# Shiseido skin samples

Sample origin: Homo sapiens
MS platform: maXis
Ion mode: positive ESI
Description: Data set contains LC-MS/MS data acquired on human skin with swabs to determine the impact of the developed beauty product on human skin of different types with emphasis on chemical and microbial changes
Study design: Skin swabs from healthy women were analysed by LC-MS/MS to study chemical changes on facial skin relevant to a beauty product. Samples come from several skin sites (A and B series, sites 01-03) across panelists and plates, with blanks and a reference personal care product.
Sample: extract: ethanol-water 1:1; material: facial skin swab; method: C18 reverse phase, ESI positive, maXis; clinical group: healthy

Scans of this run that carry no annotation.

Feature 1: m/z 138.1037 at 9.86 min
m/z (Th)	Rel. Int.
138.107	100
137.107	42
138.130	26
137.081	17

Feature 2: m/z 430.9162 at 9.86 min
m/z (Th)	Rel. Int.
226.952	100
294.940	54
158.965	27
423.913	19
90.975	15
256.890	15
368.888	15
216.925	13
298.025	12
300.884	12

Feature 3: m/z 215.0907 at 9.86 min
m/z (Th)	Rel. Int.
215.093	100
199.096	44
189.127	35
90.983	33
80.947	31
175.128	19

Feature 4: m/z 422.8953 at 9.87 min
m/z (Th)	Rel. Int.
308.906	100
222.906	34
240.918	31
376.897	25
218.913	18
241.923	16
310.907	15
363.093	14
338.874	14
358.840	13

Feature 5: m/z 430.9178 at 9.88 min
m/z (Th)	Rel. Int.
226.950	100
363.093	18
386.886	17
262.116	16
327.201	15
184.890	14
90.980	14
158.964	13
305.998	13
170.037	12

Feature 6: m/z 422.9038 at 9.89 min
m/z (Th)	Rel. Int.
240.920	100
376.889	57
308.911	48
216.923	38
219.928	38
360.851	27
218.915	23
300.886	21
189.987	19
342.837	19

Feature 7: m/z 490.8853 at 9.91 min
m/z (Th)	Rel. Int.
308.903	100
400.838	65
240.918	64
489.308	63
280.907	59
222.905	59
428.835	56
241.913	44
382.831	41
361.863	39

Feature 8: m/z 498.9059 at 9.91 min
m/z (Th)	Rel. Int.
226.950	100
158.968	53
294.942	52
436.847	37
340.881	30
342.793	27
362.918	26
300.885	26
282.873	25
344.840	17

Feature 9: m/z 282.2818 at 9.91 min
m/z (Th)	Rel. Int.
282.279	100
240.268	20
249.173	3

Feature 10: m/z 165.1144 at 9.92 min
m/z (Th)	Rel. Int.
165.111	100
83.061	12
109.076	12
147.087	11
124.087	11
123.090	11
125.081	8

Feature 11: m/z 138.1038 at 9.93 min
m/z (Th)	Rel. Int.
138.101	100
137.107	34
137.070	13
137.376	4

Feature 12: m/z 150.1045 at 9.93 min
m/z (Th)	Rel. Int.
150.105	100
109.077	67
133.075	28
122.094	22

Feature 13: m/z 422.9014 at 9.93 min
m/z (Th)	Rel. Int.
240.920	100
308.907	69
376.887	55
342.836	28
330.882	24
222.901	23
378.864	21
241.916	18
396.822	17
218.911	17

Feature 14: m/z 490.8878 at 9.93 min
m/z (Th)	Rel. Int.
308.909	100
280.908	94
330.892	59
262.904	55
416.889	46
240.923	43
222.904	41
310.940	35
376.892	35
322.862	35

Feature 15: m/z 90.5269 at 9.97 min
m/z (Th)	Rel. Int.
88.024	100
79.020	28

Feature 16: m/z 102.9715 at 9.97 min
m/z (Th)	Rel. Int.
84.961	100
102.970	31
88.023	21
97.028	12
79.019	12

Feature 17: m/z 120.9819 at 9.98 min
m/z (Th)	Rel. Int.
84.960	100
102.971	57
120.981	43

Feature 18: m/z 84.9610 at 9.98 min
m/z (Th)	Rel. Int.
84.961	100

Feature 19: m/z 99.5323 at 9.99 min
m/z (Th)	Rel. Int.
88.024	100
97.029	84
79.019	46
87.006	7

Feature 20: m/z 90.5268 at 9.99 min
m/z (Th)	Rel. Int.
88.023	100
79.018	54
89.026	7

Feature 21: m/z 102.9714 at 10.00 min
m/z (Th)	Rel. Int.
84.961	100
102.972	33
88.023	30
97.032	15
85.001	9
84.990	6
82.023	5
